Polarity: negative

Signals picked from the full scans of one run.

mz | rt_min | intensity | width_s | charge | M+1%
308.749 | 15.25 | 2.2e1 | 11 | - | -
155.868 | 15.25 | 1.0e1 | 6 | - | -
467.310 | 15.26 | 2.8e1 | 8 | - | -
889.695 | 15.26 | 1.8e1 | 5 | - | -
206.825 | 15.27 | 1.2e1 | 6 | - | -
902.675 | 15.28 | 5.1e1 | 6 | - | -
216.853 | 15.28 | 2.8e1 | 6 | - | -
210.821 | 15.29 | 2.2e1 | 17 | - | -
164.838 | 15.29 | 1.8e1 | 4 | - | -
914.678 | 15.29 | 9.1e0 | 6 | - | -
114.934 | 15.30 | 2.8e1 | 13 | - | -
887.693 | 15.31 | 6.2e1 | 12 | - | -
199.801 | 15.31 | 2.0e1 | 8 | - | -
118.900 | 15.31 | 1.4e1 | 4 | - | -
1035.770 | 15.31 | 1.4e1 | 5 | - | -
888.685 | 15.32 | 3.9e1 | 8 | - | -
425.276 | 15.32 | 2.7e1 | 7 | - | -
685.523 | 15.32 | 2.4e1 | 3 | - | -
714.205 | 15.32 | 1.3e1 | 4 | - | -
138.882 | 15.32 | 1.3e1 | 5 | - | -
683.512 | 15.33 | 5.5e1 | 13 | - | -
903.671 | 15.33 | 5.1e1 | 7 | 1 | 47
572.428 | 15.34 | 3.5e1 | 6 | - | -
208.829 | 15.34 | 3.0e1 | 3 | - | -
314.735 | 15.34 | 1.4e1 | 7 | - | -
184.860 | 15.34 | 1.1e1 | 6 | - | -
494.104 | 15.35 | 4.3e1 | 13 | - | -
713.172 | 15.35 | 2.2e1 | 8 | - | -
457.316 | 15.36 | 5.5e1 | 7 | - | -
406.270 | 15.36 | 4.3e1 | 11 | - | -
697.475 | 15.36 | 2.8e1 | 6 | - | -
698.507 | 15.36 | 1.7e1 | 4 | - | -
496.097 | 15.36 | 1.7e1 | 4 | - | -
726.526 | 15.36 | 1.3e1 | 7 | - | -
637.135 | 15.36 | 9.1e0 | 3 | - | -
208.822 | 15.36 | 3.3e1 | 4 | - | -
669.496 | 15.37 | 3.8e1 | 6 | - | -
465.328 | 15.38 | 4.0e1 | 4 | - | -
114.933 | 15.38 | 2.8e1 | 3 | - | -
113.923 | 15.38 | 2.0e1 | 13 | - | -
1077.761 | 15.38 | 1.9e1 | 5 | - | -
479.367 | 15.39 | 5.8e1 | 13 | - | -
457.323 | 15.39 | 5.0e1 | 10 | - | -
264.169 | 15.39 | 1.9e1 | 12 | - | -
486.288 | 15.39 | 1.6e1 | 8 | - | -
199.851 | 15.40 | 6.1e1 | 12 | - | -
197.809 | 15.40 | 3.8e1 | 17 | - | -
670.502 | 15.40 | 2.1e1 | 5 | - | -
308.742 | 15.40 | 2.0e1 | 5 | - | -
135.896 | 15.40 | 1.5e1 | 4 | - | -
195.809 | 15.42 | 2.7e1 | 4 | - | -
114.936 | 15.42 | 2.5e1 | 3 | - | -
466.346 | 15.42 | 1.6e1 | 4 | - | -
153.873 | 15.42 | 1.2e1 | 4 | - | -
904.689 | 15.42 | 2.4e1 | 4 | - | -
480.373 | 15.42 | 2.3e1 | 5 | - | -
486.295 | 15.43 | 1.9e1 | 3 | - | -
293.179 | 15.44 | 3.9e1 | 6 | - | -
199.806 | 15.44 | 1.8e1 | 2 | - | -
468.321 | 15.44 | 1.5e1 | 5 | - | -
168.837 | 15.45 | 4.6e1 | 9 | - | -
493.360 | 15.45 | 1.2e1 | 5 | - | -
144.920 | 15.46 | 2.3e1 | 8 | - | -
113.927 | 15.46 | 2.3e1 | 11 | - | -
572.429 | 15.47 | 3.1e1 | 5 | - | -
183.858 | 15.47 | 8.9e0 | 6 | - | -
572.419 | 15.48 | 3.7e1 | 5 | - | -
162.839 | 15.49 | 4.0e1 | 13 | - | -
101.930 | 15.49 | 3.3e1 | 9 | - | -
495.115 | 15.49 | 2.4e1 | 6 | - | -
613.457 | 15.49 | 2.1e1 | 4 | - | -
153.869 | 15.49 | 1.4e1 | 8 | - | -
492.105 | 15.50 | 5.5e1 | 14 | - | -
310.759 | 15.50 | 1.4e1 | 4 | - | -
929.717 | 15.51 | 1.9e1 | 6 | - | -
715.513 | 15.52 | 1.5e1 | 4 | - | -
199.851 | 15.53 | 5.6e1 | 5 | - | -
684.521 | 15.53 | 4.1e1 | 4 | - | -
114.933 | 15.53 | 3.0e1 | 12 | - | -
685.506 | 15.53 | 2.9e1 | 10 | - | -
208.821 | 15.53 | 2.7e1 | 5 | - | -
234.820 | 15.53 | 2.1e1 | 10 | - | -
493.112 | 15.53 | 2.0e1 | 6 | - | -
172.828 | 15.53 | 4.1e1 | 6 | - | -
437.334 | 15.53 | 2.3e1 | 9 | - | -
915.680 | 15.54 | 2.8e1 | 4 | - | -
118.926 | 15.54 | 2.1e1 | 12 | - | -
199.804 | 15.55 | 2.3e1 | 4 | - | -
219.845 | 15.56 | 2.0e1 | 4 | - | -
669.500 | 15.57 | 4.6e1 | 5 | - | -
485.268 | 15.57 | 3.1e1 | 6 | - | -
496.104 | 15.57 | 2.9e1 | 15 | - | -
395.250 | 15.57 | 2.4e1 | 5 | - | -
925.229 | 15.57 | 2.3e1 | 10 | - | -
293.178 | 15.58 | 3.9e1 | 13 | - | -
641.444 | 15.58 | 2.4e1 | 4 | - | -
102.937 | 15.58 | 1.2e1 | 4 | - | -
172.830 | 15.58 | 4.2e1 | 12 | - | -
713.183 | 15.58 | 2.7e1 | 7 | - | -
481.338 | 15.59 | 3.6e1 | 4 | - | -
